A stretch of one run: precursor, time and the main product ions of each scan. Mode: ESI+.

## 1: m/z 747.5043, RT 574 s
747.5048 = 1.00
744.5914 = 0.01
709.3848 = 0.01
687.4809 = 0.01
499.3129 = 0.01
498.3089 = 0.04
497.3051 = 0.14
492.2629 = 0.02
491.2563 = 0.05
475.3170 = 0.01
437.1821 = 0.01
313.2633 = 0.01
239.2217 = 0.01
184.0530 = 0.18

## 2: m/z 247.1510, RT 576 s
165.0895 = 0.08
148.0624 = 0.27
125.0619 = 0.14
124.0591 = 1.00
107.0556 = 0.04
83.0272 = 0.06

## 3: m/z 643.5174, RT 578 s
520.5040 = 0.22
519.4927 = 0.29
518.4918 = 0.90
502.4936 = 0.26
501.4833 = 0.35
500.4791 = 1.00
281.2541 = 0.07
280.2505 = 0.30
264.2531 = 0.17
263.2425 = 0.15
262.2382 = 0.63
256.2503 = 0.06
245.2118 = 0.05
81.0350 = 0.04

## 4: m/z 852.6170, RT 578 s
687.4907 = 0.05
669.6141 = 0.12
668.6083 = 0.56
667.6030 = 1.00
665.5820 = 0.04
429.3176 = 0.06
428.3139 = 0.06
184.0538 = 0.10
169.1733 = 0.04
155.1561 = 0.05
113.1033 = 0.04
99.0859 = 0.04
85.0678 = 0.11
71.0492 = 0.03

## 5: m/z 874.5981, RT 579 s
874.5938 = 0.44
872.7488 = 0.05
788.5591 = 0.07
787.5699 = 0.08
690.5906 = 0.06
689.5925 = 0.07
686.6089 = 0.07
669.5968 = 0.05
668.6056 = 0.16
667.6077 = 0.24
208.9801 = 0.07
207.9793 = 1.00
120.9383 = 0.06
85.0714 = 0.05

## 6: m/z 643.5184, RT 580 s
521.5094 = 0.07
520.5038 = 0.23
519.4930 = 0.45
518.4897 = 1.00
502.4907 = 0.17
501.4828 = 0.38
500.4801 = 0.97
280.2511 = 0.35
264.2521 = 0.18
263.2410 = 0.16
262.2391 = 0.70
109.0730 = 0.07
97.0704 = 0.07
95.0548 = 0.07

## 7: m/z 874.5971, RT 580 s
874.5975 = 0.61
872.5931 = 0.05
871.7472 = 0.05
787.5552 = 0.14
690.5932 = 0.06
689.5929 = 0.10
686.6219 = 0.06
669.6160 = 0.04
668.6102 = 0.22
667.6009 = 0.34
207.9795 = 1.00
120.9385 = 0.14
113.1025 = 0.07
85.0685 = 0.06

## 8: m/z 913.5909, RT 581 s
913.5897 = 0.57
911.8316 = 0.07
911.7242 = 0.96
911.5836 = 0.08
910.7197 = 1.00
910.6304 = 0.08
909.5511 = 0.07
685.5392 = 0.07
684.5277 = 0.27
683.5236 = 0.22
511.4052 = 0.08
510.3881 = 0.16
184.0571 = 0.07
104.0781 = 0.17

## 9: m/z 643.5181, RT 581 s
521.5087 = 0.06
520.5045 = 0.18
519.4920 = 0.33
518.4902 = 1.00
503.4984 = 0.07
502.4941 = 0.30
501.4845 = 0.33
500.4792 = 0.81
281.2557 = 0.08
280.2490 = 0.24
264.2542 = 0.16
263.2422 = 0.11
262.2389 = 0.57
245.2103 = 0.05

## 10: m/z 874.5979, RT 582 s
874.5950 = 0.38
788.5569 = 0.06
787.5671 = 0.13
690.5944 = 0.04
689.5780 = 0.07
685.6152 = 0.04
669.6156 = 0.07
668.6080 = 0.20
667.6010 = 0.30
534.3138 = 0.03
355.1779 = 0.03
226.9360 = 0.04
207.9790 = 1.00
120.9388 = 0.10

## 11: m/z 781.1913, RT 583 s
781.1888 = 1.00
431.0730 = 0.02
373.0887 = 0.02
371.0984 = 0.02
361.0169 = 0.03
357.0571 = 0.07
356.0619 = 0.04
355.0596 = 0.05
300.0606 = 0.02
299.0446 = 0.02
284.7979 = 0.02
281.0370 = 0.02
223.0461 = 0.03
184.0507 = 0.02

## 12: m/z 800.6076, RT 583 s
800.6068 = 1.00
798.6388 = 0.02
797.6423 = 0.05
797.5097 = 0.02
544.3658 = 0.01
541.1185 = 0.02
472.3584 = 0.01
467.0946 = 0.01
284.7975 = 0.01
252.8570 = 0.01
185.0556 = 0.04
184.0521 = 0.26
132.0759 = 0.08
104.0771 = 0.17

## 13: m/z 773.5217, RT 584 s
773.5203 = 0.77
771.6312 = 0.10
517.2744 = 0.08
498.3098 = 0.05
497.3038 = 0.16
371.0917 = 0.09
359.0183 = 0.07
355.0625 = 0.24
299.0497 = 0.12
284.9995 = 0.06
225.0285 = 0.05
223.0468 = 0.06
185.0561 = 0.09
184.0520 = 1.00

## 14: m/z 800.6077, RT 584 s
800.6071 = 1.00
798.6429 = 0.04
797.6409 = 0.05
797.5482 = 0.01
630.4628 = 0.02
541.1064 = 0.01
540.4723 = 0.01
389.2550 = 0.01
185.0556 = 0.03
184.0526 = 0.31
178.0852 = 0.03
132.0747 = 0.11
105.0792 = 0.01
104.0768 = 0.19

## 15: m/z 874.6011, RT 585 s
874.5991 = 0.53
872.5872 = 0.09
788.5858 = 0.07
787.5618 = 0.20
689.5889 = 0.12
686.6203 = 0.07
668.6057 = 0.23
667.6013 = 0.38
429.2800 = 0.08
208.9786 = 0.07
207.9791 = 1.00
120.9380 = 0.11
85.0661 = 0.08
71.0498 = 0.07

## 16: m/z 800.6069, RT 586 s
800.6073 = 1.00
798.6696 = 0.03
798.5735 = 0.02
797.6631 = 0.07
524.2039 = 0.02
472.3595 = 0.02
283.0050 = 0.02
185.0565 = 0.05
184.0520 = 0.36
178.0859 = 0.02
132.0770 = 0.09
104.0766 = 0.17
86.0630 = 0.03
80.9142 = 0.02

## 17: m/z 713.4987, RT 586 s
713.4998 = 1.00
711.5394 = 0.29
711.4440 = 0.03
710.5445 = 0.05
654.4755 = 0.05
653.4827 = 0.06
429.2191 = 0.08
369.1938 = 0.13
355.1770 = 0.04
319.1757 = 0.04
284.7984 = 0.03
226.9329 = 0.04
216.9058 = 0.03
109.0701 = 0.03

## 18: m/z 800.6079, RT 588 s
800.6082 = 1.00
798.6637 = 0.06
797.6329 = 0.07
797.5574 = 0.02
629.4763 = 0.03
544.3580 = 0.02
284.7977 = 0.03
226.9329 = 0.03
185.0574 = 0.02
184.0521 = 0.29
178.0889 = 0.02
132.0759 = 0.06
105.0820 = 0.02
104.0765 = 0.21

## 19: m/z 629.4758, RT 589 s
629.4741 = 1.00
627.5225 = 0.14
627.4446 = 0.89
626.5377 = 0.16
626.4783 = 0.08
375.2437 = 0.11
374.2271 = 0.18
373.2269 = 0.59
372.2103 = 0.11
371.2101 = 0.23
341.2002 = 0.09
325.2059 = 0.10
169.0785 = 0.08
90.9434 = 0.08

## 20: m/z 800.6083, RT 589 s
800.6056 = 1.00
798.6531 = 0.09
797.6358 = 0.07
524.2030 = 0.04
474.1555 = 0.02
226.9334 = 0.03
185.0552 = 0.04
184.0527 = 0.44
178.0875 = 0.03
158.9412 = 0.02
132.0758 = 0.12
123.0920 = 0.03
104.0767 = 0.17
82.9145 = 0.02

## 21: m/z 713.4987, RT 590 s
713.4979 = 0.27
711.5406 = 1.00
711.4305 = 0.07
710.4904 = 0.04
654.4601 = 0.04
574.4777 = 0.04
430.2219 = 0.04
429.2807 = 0.05
429.2177 = 0.04
371.2038 = 0.05
369.1980 = 0.07
333.1952 = 0.05
284.8016 = 0.07
165.0685 = 0.04

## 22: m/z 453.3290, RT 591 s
453.3272 = 0.12
389.1861 = 0.02
315.1750 = 0.02
310.3020 = 0.02
281.1356 = 0.02
216.9007 = 0.02
205.0269 = 0.05
188.0177 = 0.11
187.0166 = 1.00
184.8660 = 0.04
174.9787 = 0.03
117.0289 = 0.02
91.0222 = 0.02
90.9444 = 0.04

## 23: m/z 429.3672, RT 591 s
429.3683 = 0.13
427.2996 = 0.12
427.2066 = 0.11
367.1792 = 0.07
219.1213 = 0.10
205.1032 = 0.16
191.0855 = 0.08
177.0703 = 0.24
173.1136 = 0.08
166.0711 = 0.11
165.0682 = 1.00
163.0909 = 0.16
149.0707 = 0.13
137.0693 = 0.08

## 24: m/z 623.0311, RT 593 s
623.0317 = 1.00
558.0150 = 0.27
541.0071 = 0.11
540.0039 = 0.83
477.9853 = 0.34
475.9888 = 0.19
457.9794 = 0.05
455.9831 = 0.16
415.9657 = 0.13
413.9708 = 0.13
393.9632 = 0.19
351.9503 = 0.07
331.9431 = 0.09
289.9310 = 0.06

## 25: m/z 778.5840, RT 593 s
778.5819 = 1.00
776.5505 = 0.02
775.5756 = 0.01
775.5204 = 0.01
687.6196 = 0.01
496.3315 = 0.01
384.3591 = 0.01
383.3617 = 0.01
355.0593 = 0.01
339.1881 = 0.01
295.1032 = 0.01
216.9145 = 0.01
184.0522 = 0.07
95.0532 = 0.01

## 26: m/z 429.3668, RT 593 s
429.3661 = 0.09
427.2933 = 0.36
427.2022 = 0.24
367.1780 = 0.27
247.1503 = 0.10
205.1016 = 0.22
203.1246 = 0.10
201.1071 = 0.09
191.0870 = 0.24
177.0709 = 0.28
175.0907 = 0.11
165.0691 = 1.00
163.0909 = 0.17
149.0731 = 0.10

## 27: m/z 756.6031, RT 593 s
739.5966 = 0.08
738.5931 = 0.09
577.5338 = 0.09
576.5342 = 0.16
560.5327 = 0.11
559.5212 = 0.14
558.5214 = 0.34
396.3430 = 0.18
300.2786 = 0.16
294.2690 = 0.09
277.2576 = 0.24
276.2544 = 1.00
259.2276 = 0.18
184.0518 = 0.11

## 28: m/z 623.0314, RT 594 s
623.0313 = 1.00
558.0144 = 0.25
541.0060 = 0.10
540.0031 = 0.81
477.9857 = 0.30
475.9896 = 0.20
457.9781 = 0.05
455.9829 = 0.15
415.9659 = 0.10
413.9704 = 0.11
393.9626 = 0.18
351.9509 = 0.08
331.9426 = 0.10
289.9317 = 0.06

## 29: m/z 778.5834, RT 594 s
778.5850 = 1.00
776.6005 = 0.01
776.5334 = 0.01
775.6628 = 0.02
775.6127 = 0.01
775.5381 = 0.03
355.0634 = 0.02
340.1892 = 0.01
284.9915 = 0.01
284.8065 = 0.02
197.0580 = 0.02
184.0523 = 0.06
182.1319 = 0.01
139.0128 = 0.01

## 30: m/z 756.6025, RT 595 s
753.5472 = 0.34
739.5895 = 0.08
689.5480 = 0.09
576.5340 = 0.22
559.5219 = 0.18
558.5200 = 0.21
396.3440 = 0.13
383.3609 = 0.09
378.3295 = 0.10
300.2768 = 0.23
277.2581 = 0.17
276.2551 = 1.00
259.2287 = 0.23
184.0521 = 0.30

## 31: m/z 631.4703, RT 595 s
631.4709 = 1.00
629.7262 = 0.01
629.5468 = 0.04
629.4700 = 0.08
628.4572 = 0.04
531.4365 = 0.01
355.0586 = 0.01
327.2119 = 0.02
226.9312 = 0.01
187.1245 = 0.01
181.0655 = 0.01
158.9382 = 0.02
111.0585 = 0.01
90.9457 = 0.01

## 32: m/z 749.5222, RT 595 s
749.5194 = 1.00
747.5841 = 0.03
746.5795 = 0.05
688.5348 = 0.06
581.4508 = 0.05
498.3126 = 0.06
497.3085 = 0.20
493.2752 = 0.10
428.3749 = 0.03
383.3593 = 0.07
361.2643 = 0.06
325.2650 = 0.04
325.2066 = 0.04
184.0522 = 0.20

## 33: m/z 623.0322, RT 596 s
623.0318 = 1.00
558.0148 = 0.27
541.0071 = 0.11
540.0035 = 0.83
477.9852 = 0.29
475.9892 = 0.17
455.9820 = 0.14
415.9651 = 0.11
413.9696 = 0.11
393.9633 = 0.17
351.9513 = 0.07
331.9430 = 0.10
289.9307 = 0.05
269.9231 = 0.05

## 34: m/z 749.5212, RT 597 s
749.5214 = 1.00
747.5776 = 0.02
579.4413 = 0.02
498.3139 = 0.03
497.3058 = 0.11
493.2730 = 0.04
475.3190 = 0.02
384.3639 = 0.02
341.1945 = 0.02
314.2651 = 0.02
313.2591 = 0.02
239.2186 = 0.02
189.1451 = 0.02
184.0513 = 0.06

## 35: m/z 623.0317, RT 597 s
623.0315 = 1.00
558.0140 = 0.26
541.0068 = 0.09
540.0040 = 0.84
477.9861 = 0.31
475.9901 = 0.16
455.9825 = 0.16
415.9662 = 0.09
413.9704 = 0.11
393.9636 = 0.16
353.9479 = 0.04
351.9506 = 0.07
331.9431 = 0.08
289.9310 = 0.04

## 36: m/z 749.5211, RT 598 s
749.5210 = 1.00
746.5604 = 0.01
499.3087 = 0.01
498.3084 = 0.03
497.3068 = 0.13
495.2794 = 0.01
494.2729 = 0.01
493.2717 = 0.06
475.3256 = 0.01
314.2638 = 0.01
313.2635 = 0.02
185.0223 = 0.01
184.0516 = 0.03
183.0449 = 0.01

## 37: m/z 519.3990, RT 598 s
519.3991 = 1.00
517.3677 = 0.03
517.2516 = 0.01
478.3601 = 0.01
477.3484 = 0.02
355.1766 = 0.02
293.0914 = 0.01
280.2503 = 0.01
238.1342 = 0.02
237.1296 = 0.13
237.0958 = 0.01
235.1131 = 0.01
209.0575 = 0.01
184.8660 = 0.02

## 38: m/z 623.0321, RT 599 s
623.0320 = 1.00
558.0153 = 0.27
541.0079 = 0.10
540.0046 = 0.80
478.9862 = 0.05
477.9861 = 0.32
475.9891 = 0.17
455.9839 = 0.15
415.9658 = 0.10
413.9697 = 0.11
393.9631 = 0.19
351.9517 = 0.08
331.9437 = 0.09
289.9312 = 0.05

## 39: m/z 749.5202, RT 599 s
749.5209 = 1.00
747.6150 = 0.02
747.5616 = 0.03
746.6088 = 0.02
746.5540 = 0.02
498.3065 = 0.04
497.3036 = 0.15
494.2807 = 0.04
493.2741 = 0.08
383.3574 = 0.04
313.2636 = 0.04
301.2021 = 0.02
184.0534 = 0.08
96.9973 = 0.02

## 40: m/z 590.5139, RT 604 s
588.5510 = 0.36
587.5485 = 0.80
554.4946 = 0.48
281.2575 = 0.21
280.2489 = 1.00
275.2238 = 0.23
274.2390 = 0.55
257.2121 = 0.61
231.1925 = 0.20
145.0777 = 0.31
133.0749 = 0.19
109.0716 = 0.19
95.0545 = 0.24
81.0353 = 0.36

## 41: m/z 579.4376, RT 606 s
579.4368 = 0.74
577.4417 = 1.00
577.3404 = 0.03
353.1924 = 0.05
341.1960 = 0.03
325.2014 = 0.12
324.3488 = 0.03
324.1889 = 0.04
323.1852 = 0.10
310.2980 = 0.04
295.1748 = 0.07
184.8748 = 0.03
119.0569 = 0.05
107.9368 = 0.03

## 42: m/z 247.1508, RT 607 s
203.0725 = 0.04
165.0897 = 0.06
148.0635 = 0.34
135.9484 = 0.05
125.0616 = 0.03
124.0590 = 1.00
107.0318 = 0.10
89.9197 = 0.03
83.0272 = 0.04
80.9139 = 0.03

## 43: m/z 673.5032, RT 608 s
673.5015 = 0.56
671.5471 = 0.10
671.4946 = 0.11
615.4941 = 0.11
614.4830 = 0.47
613.4799 = 1.00
611.4584 = 0.09
358.2361 = 0.30
357.2309 = 0.87
356.2206 = 0.08
341.1966 = 0.10
339.1904 = 0.19
317.2430 = 0.08
303.2215 = 0.11

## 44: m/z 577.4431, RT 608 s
577.4416 = 1.00
575.4582 = 0.02
575.4094 = 0.02
575.3662 = 0.02
574.5017 = 0.01
535.3878 = 0.03
325.2045 = 0.03
323.1873 = 0.04
296.1804 = 0.01
295.1736 = 0.08
253.1255 = 0.02
237.1242 = 0.01
184.8669 = 0.01
149.0720 = 0.01

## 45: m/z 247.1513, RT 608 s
245.0860 = 0.04
194.8493 = 0.05
189.0956 = 0.04
165.0909 = 0.05
149.0652 = 0.09
148.0623 = 0.15
134.0772 = 0.04
125.0622 = 0.14
124.0598 = 1.00
117.9313 = 0.05
116.9427 = 0.05
107.0307 = 0.09
99.0511 = 0.05

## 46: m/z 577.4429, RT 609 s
577.4423 = 1.00
575.4559 = 0.01
575.4109 = 0.01
575.3693 = 0.01
574.4417 = 0.01
535.3964 = 0.03
325.2027 = 0.01
324.1850 = 0.01
323.1866 = 0.06
321.1682 = 0.01
296.1802 = 0.02
295.1768 = 0.10
237.1292 = 0.02
195.0824 = 0.01

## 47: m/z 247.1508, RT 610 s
206.1212 = 0.06
189.0917 = 0.04
165.0910 = 0.14
148.0612 = 0.18
147.0700 = 0.04
135.9434 = 0.09
125.0618 = 0.08
124.0597 = 1.00
83.0264 = 0.04

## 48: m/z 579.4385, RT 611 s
579.4388 = 1.00
577.4406 = 0.81
576.5031 = 0.07
576.4308 = 0.03
562.6133 = 0.02
327.2227 = 0.03
325.1994 = 0.05
324.1938 = 0.12
323.1873 = 0.42
322.1721 = 0.04
295.1755 = 0.04
216.9043 = 0.03
135.0566 = 0.03
119.0585 = 0.04

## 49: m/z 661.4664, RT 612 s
661.4660 = 1.00
659.5063 = 0.08
658.5014 = 0.13
602.4491 = 0.05
601.4432 = 0.13
550.3427 = 0.04
549.3367 = 0.11
490.3142 = 0.03
489.3144 = 0.09
377.1854 = 0.03
243.0704 = 0.03
225.0587 = 0.23
207.0471 = 0.04
179.0482 = 0.03

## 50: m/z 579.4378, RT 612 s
579.4374 = 1.00
577.4373 = 0.07
577.3204 = 0.01
576.4990 = 0.01
576.4180 = 0.01
325.1999 = 0.02
324.1859 = 0.01
323.1888 = 0.07
321.1709 = 0.04
262.2415 = 0.01
216.9048 = 0.01
135.0883 = 0.01
123.0536 = 0.01
107.0571 = 0.01

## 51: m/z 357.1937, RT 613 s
357.1946 = 1.00
355.2775 = 0.19
355.2147 = 0.22
355.1767 = 0.85
213.0910 = 0.09
205.0674 = 0.08
195.0830 = 0.07
133.0396 = 0.08
123.0543 = 0.07
121.0722 = 0.07
93.0393 = 0.15

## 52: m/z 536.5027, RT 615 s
518.4865 = 0.02
282.2650 = 0.04
281.2546 = 0.03
280.2506 = 0.19
264.2498 = 0.02
263.2418 = 0.20
262.2383 = 1.00
256.2484 = 0.03
250.2383 = 0.06
94.0330 = 0.03

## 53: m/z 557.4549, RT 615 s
301.2032 = 0.70
283.1932 = 0.77
189.1058 = 1.00
187.1280 = 0.36
185.1131 = 0.40
173.1103 = 0.71
161.1089 = 0.61
161.0719 = 0.37
159.0952 = 0.73
149.0716 = 0.54
145.0766 = 0.53
133.0742 = 0.71
95.0529 = 0.57
93.0385 = 0.39

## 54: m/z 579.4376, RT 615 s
579.4375 = 1.00
577.4301 = 0.02
325.2018 = 0.01
324.1879 = 0.01
323.1873 = 0.06

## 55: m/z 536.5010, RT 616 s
518.4933 = 0.03
299.2921 = 0.04
283.2701 = 0.03
282.2660 = 0.09
281.2537 = 0.04
280.2498 = 0.20
264.2538 = 0.02
263.2410 = 0.24
262.2382 = 1.00
256.2516 = 0.06
251.2423 = 0.03
250.2371 = 0.09
133.0729 = 0.04
94.0346 = 0.04

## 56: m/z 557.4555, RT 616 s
555.4413 = 0.25
518.4950 = 0.26
307.1913 = 1.00
303.2159 = 0.30
283.1945 = 0.27
255.1046 = 0.26
174.1163 = 0.27
173.1107 = 0.29
161.0738 = 0.34
149.0716 = 0.33
133.0753 = 0.27
121.0720 = 0.30
95.0169 = 0.42
93.0400 = 0.30

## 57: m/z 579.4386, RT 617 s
579.4371 = 1.00
577.4229 = 0.13
577.3638 = 0.02
576.3613 = 0.02
341.1985 = 0.02
327.2133 = 0.04
325.2029 = 0.08
325.0921 = 0.02
324.1921 = 0.04
323.1868 = 0.19
282.2678 = 0.04
237.0917 = 0.02
131.0601 = 0.02
123.0112 = 0.02

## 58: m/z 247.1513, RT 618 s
189.0929 = 0.05
165.0907 = 0.12
161.0732 = 0.05
148.0642 = 0.26
135.9432 = 0.16
125.0612 = 0.08
124.0593 = 1.00
117.9319 = 0.10
107.0294 = 0.08
83.0312 = 0.05

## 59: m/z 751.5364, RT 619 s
751.5359 = 1.00
749.5574 = 0.05
748.6198 = 0.01
748.5334 = 0.02
581.4614 = 0.01
498.3139 = 0.02
497.3061 = 0.16
496.2971 = 0.02
495.2929 = 0.07
470.2717 = 0.01
325.2048 = 0.03
313.2614 = 0.01
173.1325 = 0.01
91.0076 = 0.01

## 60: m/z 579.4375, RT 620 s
579.4376 = 1.00
577.4130 = 0.05
577.3319 = 0.01
576.5419 = 0.01
341.1965 = 0.01
331.2528 = 0.01
327.2166 = 0.01
325.1981 = 0.03
324.1897 = 0.04
323.1852 = 0.06
279.1722 = 0.01
178.0735 = 0.01
123.0150 = 0.01
90.9456 = 0.01

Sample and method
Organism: Lobophytum sp.
Instrument: maXis
Material: soft coral extract
Title: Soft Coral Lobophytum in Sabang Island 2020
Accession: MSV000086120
